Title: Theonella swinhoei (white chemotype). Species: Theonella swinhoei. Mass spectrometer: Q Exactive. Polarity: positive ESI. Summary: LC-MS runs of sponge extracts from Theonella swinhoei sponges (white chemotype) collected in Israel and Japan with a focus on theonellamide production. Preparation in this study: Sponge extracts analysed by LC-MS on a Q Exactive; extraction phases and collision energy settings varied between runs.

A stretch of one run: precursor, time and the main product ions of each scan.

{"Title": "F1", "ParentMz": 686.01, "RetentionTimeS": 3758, "ions": [[175.133, 100], [149.023, 91], [313.273, 50], [157.122, 41], [233.174, 40], [359.027, 37], [551.504, 30], [341.304, 23], [296.295, 21], [460.362, 16]]}

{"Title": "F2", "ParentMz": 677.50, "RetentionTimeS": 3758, "ions": [[175.133, 100], [233.175, 43], [157.122, 36], [439.148, 33], [565.290, 32], [383.085, 17], [288.289, 14], [566.293, 13], [440.152, 12], [149.023, 11]]}

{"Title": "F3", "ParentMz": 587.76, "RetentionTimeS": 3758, "ions": [[313.273, 100], [551.503, 40], [314.277, 26], [552.506, 19], [239.237, 15], [123.117, 7], [553.510, 6], [257.248, 6], [137.132, 4], [315.280, 4]]}

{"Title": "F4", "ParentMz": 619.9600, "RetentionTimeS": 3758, "ions": [[175.133, 100], [157.123, 43], [233.174, 36], [227.201, 27], [149.023, 15], [133.086, 13], [176.136, 10], [313.273, 10], [159.138, 6], [447.294, 6]]}

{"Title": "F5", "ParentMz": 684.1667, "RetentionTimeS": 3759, "ions": [[175.133, 100], [296.295, 69], [149.023, 53], [359.028, 45], [278.284, 44], [233.175, 41], [157.122, 41], [314.305, 28], [285.009, 24], [460.362, 22]]}

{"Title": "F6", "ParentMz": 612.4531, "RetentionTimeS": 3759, "ions": [[227.200, 100], [175.133, 57], [327.288, 32], [157.122, 28], [579.535, 25], [233.175, 23], [285.010, 20], [355.070, 12], [228.204, 12], [313.273, 10]]}

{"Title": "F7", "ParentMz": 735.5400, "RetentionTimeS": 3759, "ions": [[184.073, 100], [175.133, 64], [313.273, 47], [551.504, 38], [233.175, 31], [227.200, 30], [157.122, 26], [299.062, 17], [187.075, 17], [552.506, 15]]}

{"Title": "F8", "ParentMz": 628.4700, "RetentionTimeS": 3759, "ions": [[227.200, 100], [175.133, 23], [149.023, 20], [228.204, 17], [157.122, 10], [313.276, 9], [233.175, 9], [551.505, 5], [355.071, 4]]}

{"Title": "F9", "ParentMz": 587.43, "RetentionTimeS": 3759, "ions": [[313.273, 100], [551.503, 43], [314.277, 25], [552.507, 19], [239.237, 14], [123.117, 7], [257.248, 5], [137.133, 4], [553.510, 4], [315.280, 3]]}

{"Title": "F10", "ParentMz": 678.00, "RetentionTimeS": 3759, "ions": [[495.266, 100], [175.133, 90], [551.328, 54], [233.175, 39], [157.122, 35], [565.290, 34], [439.148, 28], [383.086, 21], [439.203, 16], [149.023, 15]]}

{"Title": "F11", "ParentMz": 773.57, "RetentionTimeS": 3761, "ions": [[184.073, 100], [175.133, 88], [233.174, 47], [413.265, 20], [383.203, 15], [311.295, 14], [283.263, 13], [299.062, 12], [355.070, 9], [176.136, 9]]}

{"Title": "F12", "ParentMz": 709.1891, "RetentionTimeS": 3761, "ions": [[175.133, 100], [233.174, 50], [227.200, 44], [157.122, 38], [597.443, 35], [599.457, 26], [598.448, 19], [184.073, 13], [176.137, 12], [249.149, 12]]}

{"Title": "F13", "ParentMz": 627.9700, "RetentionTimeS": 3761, "ions": [[227.200, 100], [175.133, 24], [149.023, 20], [228.204, 16], [157.122, 11], [233.175, 9], [313.274, 6], [325.273, 4], [551.504, 3], [176.136, 3]]}

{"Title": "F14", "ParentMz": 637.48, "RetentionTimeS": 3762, "ions": [[175.133, 100], [233.174, 44], [157.122, 43], [149.023, 25], [260.237, 15], [261.240, 12], [505.332, 10], [159.138, 10], [176.136, 10], [563.376, 9]]}

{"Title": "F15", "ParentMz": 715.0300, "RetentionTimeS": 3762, "ions": [[227.200, 100], [175.133, 78], [233.175, 37], [157.122, 37], [187.075, 22], [149.023, 17], [299.062, 13], [225.043, 12], [225.091, 11], [285.009, 11]]}

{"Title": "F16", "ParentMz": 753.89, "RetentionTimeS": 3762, "ions": [[175.133, 100], [227.200, 59], [233.174, 47], [157.122, 44], [299.061, 19], [621.417, 17], [225.043, 16], [679.464, 15], [447.290, 14], [291.216, 13]]}

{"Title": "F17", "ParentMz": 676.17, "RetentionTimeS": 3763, "ions": [[175.133, 100], [233.175, 47], [157.122, 43], [565.290, 40], [439.149, 31], [149.023, 25], [227.201, 20], [383.086, 18], [228.204, 14], [509.227, 13]]}

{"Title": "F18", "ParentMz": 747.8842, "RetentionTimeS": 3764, "ions": [[184.073, 100], [175.133, 65], [233.175, 31], [157.122, 25], [401.211, 22], [187.075, 20], [675.431, 16], [227.200, 11], [676.434, 8], [549.313, 8]]}

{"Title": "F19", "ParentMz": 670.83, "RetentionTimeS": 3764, "ions": [[227.200, 100], [175.133, 42], [149.023, 36], [282.279, 30], [233.175, 19], [313.274, 18], [264.268, 18], [157.122, 18], [341.306, 17], [300.290, 12]]}

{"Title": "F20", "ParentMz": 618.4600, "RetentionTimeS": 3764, "ions": [[175.133, 100], [157.122, 42], [233.174, 37], [313.273, 23], [176.137, 11], [227.201, 11], [159.138, 11], [291.214, 9], [551.504, 9], [149.023, 8]]}

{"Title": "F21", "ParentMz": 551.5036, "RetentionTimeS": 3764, "ions": [[57.071, 100], [71.086, 90], [95.086, 68], [85.102, 61], [81.071, 42], [59.050, 36], [83.086, 34], [109.102, 34], [67.055, 26], [69.071, 24]]}

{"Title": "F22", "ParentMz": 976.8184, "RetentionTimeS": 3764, "ions": [[149.023, 100], [71.086, 12], [167.034, 12], [150.027, 8], [313.273, 5]]}

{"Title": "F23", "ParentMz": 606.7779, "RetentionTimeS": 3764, "ions": [[175.133, 100], [157.122, 51], [233.174, 42], [133.086, 21], [325.274, 17], [149.023, 16], [227.200, 14], [285.009, 13], [355.320, 13], [495.264, 12]]}

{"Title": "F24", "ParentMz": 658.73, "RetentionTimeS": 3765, "ions": [[175.133, 100], [227.200, 47], [157.122, 42], [233.175, 39], [228.204, 17], [447.292, 17], [621.419, 16], [145.101, 16], [505.333, 16], [293.227, 15]]}

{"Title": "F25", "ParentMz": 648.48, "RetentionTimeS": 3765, "ions": [[233.174, 100], [227.200, 41], [551.502, 25], [201.164, 25], [291.216, 23], [313.275, 18], [251.186, 16], [309.229, 15], [278.283, 10], [215.181, 9]]}

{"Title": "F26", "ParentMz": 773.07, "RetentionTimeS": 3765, "ions": [[175.133, 100], [184.073, 84], [233.175, 49], [413.267, 28], [299.060, 15], [311.294, 14], [313.274, 14], [283.263, 13], [225.042, 12], [176.136, 11]]}

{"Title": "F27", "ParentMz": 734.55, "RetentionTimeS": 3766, "ions": [[184.073, 100], [175.133, 65], [233.175, 27], [157.122, 26], [299.061, 25], [227.201, 24], [225.042, 22], [313.273, 20], [285.009, 15], [551.503, 14]]}

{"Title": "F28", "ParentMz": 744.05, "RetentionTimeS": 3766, "ions": [[184.073, 100], [175.133, 85], [299.061, 70], [157.122, 37], [300.062, 36], [359.027, 33], [285.009, 32], [227.200, 31], [233.174, 29], [413.267, 27]]}

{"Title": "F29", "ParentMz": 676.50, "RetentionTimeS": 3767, "ions": [[175.133, 100], [233.175, 45], [157.122, 42], [149.023, 23], [439.149, 20], [565.288, 19], [176.136, 9], [159.138, 9], [383.085, 8], [227.201, 8]]}

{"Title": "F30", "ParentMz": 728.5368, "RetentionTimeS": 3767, "ions": [[175.133, 100], [299.061, 88], [285.009, 64], [225.043, 62], [359.028, 58], [355.070, 53], [233.175, 52], [157.122, 38], [223.063, 28], [184.073, 18]]}

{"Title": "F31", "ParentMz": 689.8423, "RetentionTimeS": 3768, "ions": [[175.133, 100], [233.175, 47], [313.274, 43], [157.122, 39], [341.305, 34], [149.023, 34], [227.200, 33], [579.297, 10], [439.148, 10], [342.308, 10]]}

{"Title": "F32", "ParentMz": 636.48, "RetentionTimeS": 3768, "ions": [[175.133, 100], [233.174, 45], [157.122, 44], [149.023, 24], [260.237, 15], [159.138, 10], [176.136, 9], [367.267, 9], [133.086, 8], [291.215, 8]]}

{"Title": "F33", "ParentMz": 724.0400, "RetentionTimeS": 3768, "ions": [[175.133, 100], [233.175, 43], [157.122, 39], [249.148, 35], [299.061, 30], [267.159, 22], [184.073, 20], [495.265, 20], [227.200, 19], [285.009, 19]]}

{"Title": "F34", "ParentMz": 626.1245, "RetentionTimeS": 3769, "ions": [[227.200, 100], [175.133, 40], [149.023, 33], [157.122, 20], [233.175, 19], [355.320, 11], [327.289, 9], [325.273, 9], [341.304, 6], [591.532, 6]]}

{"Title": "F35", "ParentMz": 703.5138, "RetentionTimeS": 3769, "ions": [[175.133, 100], [233.174, 44], [157.122, 41], [149.023, 37], [227.200, 31], [453.219, 27], [312.326, 27], [327.078, 25], [579.358, 18], [621.418, 16]]}

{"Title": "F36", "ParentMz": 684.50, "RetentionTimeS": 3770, "ions": [[296.294, 100], [175.133, 75], [359.028, 52], [278.284, 49], [285.009, 42], [149.023, 38], [233.175, 32], [314.305, 31], [355.070, 31], [157.122, 29]]}

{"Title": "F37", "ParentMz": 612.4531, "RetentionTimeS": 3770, "ions": [[227.200, 100], [175.133, 79], [579.533, 41], [327.288, 38], [157.122, 32], [285.009, 29], [233.175, 29], [355.069, 22], [313.274, 21], [299.061, 17]]}

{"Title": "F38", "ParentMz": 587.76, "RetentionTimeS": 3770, "ions": [[313.273, 100], [551.503, 33], [314.277, 23], [552.506, 13], [239.237, 12], [257.247, 7], [123.117, 6], [553.510, 4], [137.132, 3]]}

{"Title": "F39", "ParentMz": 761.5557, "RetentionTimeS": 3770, "ions": [[227.200, 100], [184.073, 97], [175.133, 58], [233.175, 30], [299.061, 27], [157.122, 21], [285.009, 18], [228.204, 17], [359.028, 15], [225.043, 15]]}

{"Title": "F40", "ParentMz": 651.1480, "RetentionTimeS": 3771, "ions": [[175.133, 100], [233.175, 47], [157.122, 41], [227.200, 16], [149.023, 13], [291.216, 11], [159.138, 11], [171.138, 10], [313.274, 10], [176.136, 10]]}

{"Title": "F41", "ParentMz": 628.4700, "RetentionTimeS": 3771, "ions": [[227.200, 100], [175.133, 24], [149.023, 23], [228.204, 17], [157.122, 11], [233.174, 10], [313.279, 8], [355.320, 6], [327.287, 4], [551.503, 4]]}

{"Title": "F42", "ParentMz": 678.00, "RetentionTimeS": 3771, "ions": [[495.266, 100], [175.133, 94], [551.328, 50], [157.122, 41], [233.175, 41], [565.289, 17], [439.148, 16], [439.204, 15], [149.023, 14], [227.200, 11]]}

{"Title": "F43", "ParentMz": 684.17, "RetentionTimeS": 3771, "ions": [[296.295, 100], [175.133, 67], [278.284, 58], [285.009, 47], [359.028, 46], [314.305, 40], [355.070, 29], [149.023, 27], [233.175, 27], [157.122, 27]]}

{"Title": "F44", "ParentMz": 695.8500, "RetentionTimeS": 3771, "ions": [[175.133, 100], [233.175, 47], [157.122, 41], [296.294, 32], [149.023, 27], [278.284, 20], [693.558, 18], [447.293, 16], [227.200, 15], [621.416, 13]]}

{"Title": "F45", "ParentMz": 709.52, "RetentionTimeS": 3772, "ions": [[175.133, 100], [227.200, 50], [233.174, 46], [157.122, 40], [249.148, 38], [599.458, 35], [267.158, 21], [597.444, 18], [149.023, 13], [291.216, 12]]}

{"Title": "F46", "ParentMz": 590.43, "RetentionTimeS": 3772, "ions": [[314.277, 100], [313.274, 69], [175.133, 63], [553.510, 57], [315.280, 50], [157.122, 34], [233.174, 20], [149.023, 18], [133.086, 16], [552.504, 14]]}

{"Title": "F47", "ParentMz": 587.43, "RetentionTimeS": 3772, "ions": [[313.273, 100], [551.503, 31], [314.277, 27], [552.506, 14], [239.237, 13], [123.117, 7], [257.247, 6], [553.508, 4]]}

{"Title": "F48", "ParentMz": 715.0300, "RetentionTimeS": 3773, "ions": [[227.200, 100], [175.133, 78], [233.175, 35], [157.122, 31], [149.023, 14], [299.062, 10], [225.091, 10], [187.075, 9], [159.138, 8], [291.216, 8]]}

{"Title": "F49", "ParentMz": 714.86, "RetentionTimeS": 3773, "ions": [[227.200, 100], [175.133, 76], [233.175, 36], [157.122, 28], [149.023, 12], [299.061, 11], [285.009, 10], [225.091, 9], [159.138, 9], [225.043, 8]]}

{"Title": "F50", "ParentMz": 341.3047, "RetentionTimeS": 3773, "ions": [[57.071, 100], [71.086, 89], [95.086, 57], [69.071, 50], [83.086, 49], [85.102, 48], [81.071, 42], [97.102, 39], [109.101, 31], [89.060, 27]]}

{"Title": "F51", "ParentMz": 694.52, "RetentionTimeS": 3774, "ions": [[175.133, 100], [233.174, 46], [157.122, 34], [149.023, 25], [296.294, 19], [227.200, 15], [278.284, 11], [299.061, 11], [159.138, 10], [291.216, 10]]}

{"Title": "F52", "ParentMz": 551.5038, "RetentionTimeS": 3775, "ions": [[59.050, 100], [57.071, 78], [71.086, 66], [95.086, 51], [85.102, 42], [81.071, 31], [83.086, 24], [109.101, 21], [69.071, 20], [67.055, 20]]}

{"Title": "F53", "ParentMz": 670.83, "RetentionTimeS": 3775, "ions": [[227.200, 100], [282.279, 56], [175.133, 42], [149.023, 35], [264.268, 26], [300.289, 21], [233.175, 19], [157.122, 16], [341.305, 15], [313.277, 10]]}

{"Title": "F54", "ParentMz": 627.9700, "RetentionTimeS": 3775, "ions": [[227.200, 100], [175.133, 27], [149.023, 20], [228.204, 14], [157.122, 11], [233.174, 10], [355.320, 7], [327.289, 5], [341.305, 4], [591.536, 4]]}

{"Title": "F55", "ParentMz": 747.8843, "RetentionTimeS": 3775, "ions": [[184.073, 100], [675.453, 87], [175.133, 68], [401.211, 61], [676.456, 47], [549.313, 43], [233.175, 36], [157.122, 27], [550.317, 17], [187.075, 13]]}

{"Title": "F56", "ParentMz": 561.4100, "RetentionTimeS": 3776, "ions": [[175.133, 100], [413.266, 98], [233.174, 49], [157.122, 39], [173.078, 34], [171.099, 32], [301.141, 20], [559.490, 12], [176.136, 12], [172.095, 10]]}

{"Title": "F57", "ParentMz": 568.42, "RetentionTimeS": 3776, "ions": [[313.273, 100], [227.200, 20], [314.277, 17], [551.503, 15], [123.117, 10], [239.237, 10], [257.247, 8], [175.133, 8], [552.505, 6], [137.132, 5]]}

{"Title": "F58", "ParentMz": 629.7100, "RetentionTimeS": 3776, "ions": [[227.200, 100], [175.133, 27], [228.204, 17], [149.023, 15], [157.122, 12], [233.175, 11], [313.273, 4], [413.264, 4], [133.086, 3], [341.304, 3]]}

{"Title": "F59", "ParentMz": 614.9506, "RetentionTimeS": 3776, "ions": [[175.133, 100], [227.200, 85], [579.534, 80], [327.289, 76], [233.174, 46], [580.538, 42], [313.274, 29], [228.204, 24], [328.292, 20], [341.305, 13]]}

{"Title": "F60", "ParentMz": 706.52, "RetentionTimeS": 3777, "ions": [[175.133, 100], [184.073, 77], [227.200, 71], [249.148, 66], [267.158, 37], [233.174, 35], [157.122, 35], [327.077, 27], [453.218, 26], [149.023, 25]]}

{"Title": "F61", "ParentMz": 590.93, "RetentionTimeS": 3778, "ions": [[285.009, 100], [175.133, 75], [355.069, 59], [157.122, 37], [239.095, 36], [299.062, 35], [314.277, 35], [233.175, 27], [313.273, 24], [315.279, 23]]}

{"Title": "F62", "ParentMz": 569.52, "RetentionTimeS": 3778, "ions": [[313.273, 100], [227.200, 31], [314.277, 22], [551.503, 13], [175.133, 12], [123.117, 9], [239.237, 9], [257.247, 8], [157.122, 6], [552.506, 6]]}

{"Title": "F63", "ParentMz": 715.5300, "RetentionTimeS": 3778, "ions": [[227.200, 100], [175.133, 80], [233.175, 34], [157.122, 33], [149.023, 21], [225.091, 13], [228.204, 12], [299.062, 12], [225.043, 9], [291.216, 8]]}

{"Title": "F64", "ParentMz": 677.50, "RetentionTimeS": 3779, "ions": [[175.133, 100], [233.174, 42], [157.122, 36], [149.024, 13], [565.291, 11], [291.217, 11], [278.283, 10], [176.136, 9], [439.148, 8], [299.061, 8]]}

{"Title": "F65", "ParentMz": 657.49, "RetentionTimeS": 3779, "ions": [[175.133, 100], [227.200, 59], [233.174, 42], [157.122, 42], [282.279, 17], [228.204, 10], [176.136, 10], [159.138, 10], [264.268, 9], [145.101, 9]]}

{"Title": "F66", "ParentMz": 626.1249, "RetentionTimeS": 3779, "ions": [[227.200, 100], [175.133, 32], [149.023, 28], [157.122, 17], [233.174, 16], [591.536, 12], [355.320, 11], [327.289, 11], [325.273, 6], [313.274, 6]]}

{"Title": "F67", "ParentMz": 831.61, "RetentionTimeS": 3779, "ions": [[175.133, 100], [184.073, 75], [233.174, 50], [299.062, 22], [285.009, 15], [355.068, 15], [225.043, 15], [413.266, 13], [359.028, 13], [307.262, 12]]}

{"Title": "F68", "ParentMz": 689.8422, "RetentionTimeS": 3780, "ions": [[175.133, 100], [341.305, 51], [149.023, 47], [233.175, 45], [157.122, 43], [313.274, 42], [227.200, 31], [327.078, 20], [453.219, 17], [342.308, 14]]}

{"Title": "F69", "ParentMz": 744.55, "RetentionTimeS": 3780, "ions": [[184.073, 100], [175.133, 71], [299.061, 49], [233.175, 32], [157.122, 31], [227.200, 26], [300.062, 25], [285.009, 24], [359.028, 23], [413.266, 20]]}

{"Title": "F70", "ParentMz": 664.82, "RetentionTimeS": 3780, "ions": [[495.265, 100], [175.133, 51], [496.269, 43], [439.203, 39], [233.174, 21], [157.122, 21], [359.027, 19], [551.329, 19], [227.200, 18], [440.205, 12]]}

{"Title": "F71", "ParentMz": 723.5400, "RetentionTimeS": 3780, "ions": [[175.133, 100], [233.175, 43], [157.122, 37], [249.148, 32], [184.073, 27], [299.062, 19], [267.159, 19], [495.266, 17], [227.200, 15], [285.009, 14]]}

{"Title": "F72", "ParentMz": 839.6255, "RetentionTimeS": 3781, "ions": [[117.091, 100], [175.133, 53], [227.201, 33], [157.122, 29], [184.073, 24], [233.174, 22], [149.023, 19], [130.159, 17], [191.143, 12], [133.086, 12]]}

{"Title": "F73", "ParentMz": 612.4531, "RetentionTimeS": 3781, "ions": [[227.200, 100], [175.133, 72], [327.289, 46], [579.535, 35], [233.175, 29], [157.122, 29], [285.009, 27], [313.273, 24], [355.069, 23], [339.289, 15]]}

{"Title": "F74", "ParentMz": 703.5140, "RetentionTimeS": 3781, "ions": [[175.133, 100], [157.122, 42], [233.175, 42], [149.023, 37], [453.218, 35], [227.200, 33], [312.326, 29], [327.078, 29], [579.359, 28], [505.334, 15]]}

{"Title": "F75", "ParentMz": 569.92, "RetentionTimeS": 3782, "ions": [[313.273, 100], [227.200, 32], [314.277, 22], [175.133, 17], [551.503, 15], [123.117, 10], [239.237, 10], [157.122, 9], [149.023, 8], [257.247, 6]]}

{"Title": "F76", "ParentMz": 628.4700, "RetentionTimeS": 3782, "ions": [[227.201, 100], [175.133, 23], [228.204, 16], [149.023, 15], [157.122, 13], [233.174, 8], [327.289, 6], [341.306, 4], [355.321, 4], [591.534, 4]]}

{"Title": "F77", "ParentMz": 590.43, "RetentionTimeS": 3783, "ions": [[175.133, 100], [157.122, 54], [233.174, 31], [149.023, 28], [314.277, 28], [133.086, 26], [313.273, 23], [553.513, 17], [173.132, 16], [315.279, 16]]}

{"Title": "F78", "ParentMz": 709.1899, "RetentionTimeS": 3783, "ions": [[175.133, 100], [599.459, 53], [227.200, 51], [233.174, 43], [157.122, 40], [249.148, 15], [149.023, 15], [543.395, 14], [176.136, 11], [184.073, 11]]}

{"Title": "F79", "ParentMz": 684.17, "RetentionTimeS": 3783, "ions": [[175.133, 100], [296.295, 50], [149.023, 47], [359.027, 42], [157.122, 40], [233.174, 40], [285.009, 26], [278.284, 25], [355.070, 21], [496.269, 18]]}

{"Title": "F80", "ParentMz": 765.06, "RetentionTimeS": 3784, "ions": [[175.133, 100], [184.073, 66], [233.175, 38], [167.034, 37], [227.201, 28], [401.211, 25], [255.232, 22], [299.061, 13], [393.297, 11], [159.138, 10]]}

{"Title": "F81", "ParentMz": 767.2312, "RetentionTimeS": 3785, "ions": [[175.133, 100], [233.175, 48], [167.034, 30], [227.200, 21], [185.081, 20], [639.487, 13], [311.293, 12], [309.278, 12], [199.169, 11], [176.137, 10]]}

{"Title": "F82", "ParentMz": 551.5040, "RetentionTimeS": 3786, "ions": [[59.050, 100], [71.086, 18], [87.045, 18], [57.071, 17], [57.034, 17], [117.091, 14], [95.086, 12], [85.102, 10], [115.076, 8], [81.071, 8]]}

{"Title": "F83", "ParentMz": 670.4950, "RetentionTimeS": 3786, "ions": [[227.200, 100], [175.133, 42], [149.023, 36], [282.279, 21], [296.294, 19], [233.174, 19], [157.122, 16], [264.269, 12], [359.027, 11], [278.283, 9]]}

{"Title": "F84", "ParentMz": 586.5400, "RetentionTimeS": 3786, "ions": [[313.273, 100], [227.200, 54], [551.502, 29], [314.277, 23], [175.133, 17], [228.204, 14], [552.505, 12], [239.237, 10], [157.122, 8], [123.117, 7]]}

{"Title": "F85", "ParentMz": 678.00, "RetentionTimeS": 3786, "ions": [[495.266, 100], [175.133, 66], [551.328, 56], [157.122, 28], [233.174, 26], [439.201, 15], [149.023, 14], [607.393, 12], [278.287, 10], [227.201, 8]]}

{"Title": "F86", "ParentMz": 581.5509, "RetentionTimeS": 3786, "ions": [[59.050, 100], [57.034, 24], [57.071, 21], [71.086, 20], [87.045, 16], [117.091, 15], [85.102, 14], [95.086, 13], [81.071, 12], [83.086, 12]]}

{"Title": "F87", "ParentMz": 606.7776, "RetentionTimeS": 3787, "ions": [[175.133, 100], [157.122, 47], [233.175, 38], [133.086, 20], [325.273, 16], [227.200, 15], [149.023, 12], [327.289, 11], [262.252, 10], [176.136, 10]]}

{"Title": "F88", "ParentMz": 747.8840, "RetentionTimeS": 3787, "ions": [[184.073, 100], [675.453, 87], [676.457, 47], [549.313, 41], [175.133, 41], [233.174, 19], [550.316, 17], [157.122, 14], [423.172, 11], [677.460, 8]]}

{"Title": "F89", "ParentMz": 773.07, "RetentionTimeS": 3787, "ions": [[184.073, 100], [175.133, 51], [413.266, 24], [233.174, 21], [414.268, 11], [383.203, 8], [299.061, 8], [301.141, 7], [291.217, 6], [176.136, 6]]}

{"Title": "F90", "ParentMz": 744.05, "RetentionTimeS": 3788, "ions": [[299.061, 100], [184.073, 85], [175.133, 50], [300.062, 50], [359.028, 45], [301.059, 37], [285.008, 30], [167.055, 28], [225.043, 28], [360.028, 24]]}

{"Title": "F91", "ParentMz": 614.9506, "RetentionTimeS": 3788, "ions": [[327.289, 100], [579.534, 98], [175.133, 97], [227.200, 74], [580.538, 47], [233.175, 42], [313.273, 39], [328.292, 29], [357.068, 28], [341.305, 20]]}

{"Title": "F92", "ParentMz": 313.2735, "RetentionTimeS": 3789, "ions": [[57.071, 100], [71.086, 86], [91.055, 58], [95.086, 53], [85.102, 48], [89.060, 40], [81.071, 38], [83.086, 38], [69.071, 36], [225.043, 36]]}

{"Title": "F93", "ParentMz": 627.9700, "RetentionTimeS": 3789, "ions": [[227.200, 100], [175.133, 25], [149.023, 22], [228.204, 15], [157.122, 10], [233.174, 9], [591.535, 5], [327.288, 4], [341.305, 3]]}

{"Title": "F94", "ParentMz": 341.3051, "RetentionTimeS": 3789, "ions": [[57.071, 100], [71.086, 94], [95.086, 65], [69.071, 63], [85.102, 53], [83.086, 52], [81.071, 52], [97.102, 45], [109.102, 33], [87.045, 30]]}

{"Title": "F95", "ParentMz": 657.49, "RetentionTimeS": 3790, "ions": [[175.133, 100], [227.200, 72], [282.279, 47], [233.175, 45], [157.122, 41], [264.268, 26], [300.289, 16], [228.204, 12], [176.137, 10], [309.227, 9]]}

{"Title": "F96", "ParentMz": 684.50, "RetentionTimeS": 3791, "ions": [[175.133, 100], [359.028, 49], [149.023, 47], [233.175, 41], [157.122, 40], [299.061, 26], [355.071, 24], [285.010, 22], [296.294, 21], [460.358, 20]]}

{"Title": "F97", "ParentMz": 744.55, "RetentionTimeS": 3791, "ions": [[184.073, 100], [299.061, 73], [175.133, 43], [300.062, 42], [359.028, 32], [301.059, 31], [285.009, 24], [360.029, 21], [157.122, 21], [233.174, 20]]}

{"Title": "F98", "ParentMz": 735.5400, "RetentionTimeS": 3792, "ions": [[184.073, 100], [175.133, 43], [227.200, 20], [233.175, 19], [157.122, 17], [255.232, 7], [174.992, 7], [185.077, 7], [625.475, 6], [299.061, 6]]}

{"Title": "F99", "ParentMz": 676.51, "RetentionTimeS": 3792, "ions": [[175.133, 100], [233.175, 47], [157.122, 39], [149.023, 16], [159.138, 9], [176.137, 8], [227.201, 7], [291.217, 6], [299.063, 6], [447.292, 6]]}

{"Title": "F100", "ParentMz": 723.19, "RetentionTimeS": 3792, "ions": [[175.133, 100], [184.073, 70], [233.175, 46], [157.122, 42], [579.360, 30], [705.500, 25], [495.266, 23], [453.219, 21], [299.061, 20], [227.200, 17]]}

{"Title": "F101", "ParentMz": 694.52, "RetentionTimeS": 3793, "ions": [[175.133, 100], [233.175, 44], [157.122, 40], [149.023, 26], [296.294, 16], [227.200, 12], [692.616, 11], [291.216, 11], [176.136, 10], [159.138, 10]]}

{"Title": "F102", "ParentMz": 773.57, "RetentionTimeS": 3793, "ions": [[184.073, 100], [175.133, 62], [233.175, 30], [413.266, 13], [176.136, 8], [359.029, 7], [291.216, 7], [225.042, 6], [168.079, 5], [414.266, 5]]}

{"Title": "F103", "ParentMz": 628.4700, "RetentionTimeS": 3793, "ions": [[227.201, 100], [149.023, 22], [175.133, 20], [228.204, 15], [157.122, 9], [233.175, 7], [327.289, 4], [341.305, 3]]}

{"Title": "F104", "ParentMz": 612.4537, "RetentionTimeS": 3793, "ions": [[227.200, 100], [285.009, 69], [175.133, 67], [355.070, 48], [327.289, 33], [233.175, 30], [157.122, 28], [286.010, 26], [299.061, 26], [579.534, 26]]}

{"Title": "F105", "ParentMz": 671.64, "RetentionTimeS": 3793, "ions": [[296.294, 100], [227.200, 58], [278.284, 52], [314.305, 36], [297.298, 24], [149.023, 21], [175.133, 20], [634.612, 15], [652.624, 14], [279.268, 13]]}

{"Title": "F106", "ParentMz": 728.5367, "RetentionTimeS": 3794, "ions": [[175.133, 100], [299.061, 65], [233.175, 52], [285.009, 44], [225.043, 41], [359.028, 41], [355.070, 38], [157.122, 37], [599.458, 35], [675.453, 32]]}

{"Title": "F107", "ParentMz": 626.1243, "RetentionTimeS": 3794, "ions": [[227.201, 100], [175.133, 43], [149.023, 43], [157.122, 19], [233.174, 16], [327.289, 9], [325.273, 9], [591.533, 8], [341.303, 6], [283.263, 5]]}

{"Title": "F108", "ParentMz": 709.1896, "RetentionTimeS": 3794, "ions": [[175.133, 100], [599.459, 53], [227.201, 53], [233.175, 47], [157.122, 39], [543.396, 17], [184.074, 15], [149.023, 12], [228.204, 9], [176.137, 9]]}

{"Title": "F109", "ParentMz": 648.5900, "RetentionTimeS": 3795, "ions": [[175.133, 100], [257.226, 87], [274.252, 79], [157.122, 44], [145.101, 41], [159.117, 41], [173.132, 34], [233.174, 32], [260.237, 30], [227.200, 26]]}

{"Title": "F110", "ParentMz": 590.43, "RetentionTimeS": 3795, "ions": [[175.133, 100], [233.175, 41], [314.277, 21], [413.267, 19], [313.272, 16], [285.010, 12], [173.133, 12], [355.069, 10], [176.137, 10], [553.512, 10]]}

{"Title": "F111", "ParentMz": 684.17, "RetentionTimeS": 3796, "ions": [[175.133, 100], [149.023, 49], [359.028, 45], [233.175, 43], [157.122, 38], [496.268, 23], [355.070, 21], [285.010, 18], [299.061, 16], [225.042, 15]]}

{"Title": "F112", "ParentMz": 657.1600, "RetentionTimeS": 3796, "ions": [[175.133, 100], [227.200, 73], [233.175, 47], [157.122, 43], [282.279, 27], [264.268, 18], [300.289, 12], [176.136, 11], [228.203, 11], [145.101, 11]]}

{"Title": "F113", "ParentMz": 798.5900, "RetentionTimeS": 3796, "ions": [[167.034, 100], [631.337, 14], [175.133, 13], [299.062, 12], [168.037, 9], [227.200, 8], [225.042, 8], [355.069, 7], [233.175, 6], [285.008, 6]]}

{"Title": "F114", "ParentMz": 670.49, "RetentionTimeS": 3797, "ions": [[296.294, 100], [278.284, 54], [314.305, 37], [227.200, 24], [297.298, 23], [652.623, 18], [634.613, 17], [279.268, 15], [266.284, 12], [175.133, 11]]}

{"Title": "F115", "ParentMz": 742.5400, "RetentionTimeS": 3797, "ions": [[299.061, 100], [359.028, 41], [175.133, 37], [300.062, 28], [184.073, 24], [344.976, 23], [285.009, 22], [167.055, 21], [239.095, 19], [233.175, 17]]}

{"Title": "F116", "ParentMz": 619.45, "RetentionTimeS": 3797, "ions": [[175.133, 100], [157.122, 47], [233.174, 38], [262.253, 19], [227.200, 18], [306.279, 14], [294.279, 13], [505.335, 10], [447.292, 10], [176.137, 9]]}

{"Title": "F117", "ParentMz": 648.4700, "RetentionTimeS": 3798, "ions": [[257.226, 100], [274.253, 88], [175.133, 67], [145.101, 44], [159.117, 41], [173.132, 31], [157.122, 27], [233.174, 24], [292.263, 23], [258.229, 22]]}

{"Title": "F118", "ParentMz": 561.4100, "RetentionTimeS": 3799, "ions": [[175.133, 100], [413.266, 91], [171.099, 52], [233.174, 48], [157.122, 40], [173.078, 28], [301.140, 17], [175.075, 14], [559.489, 13], [227.200, 12]]}
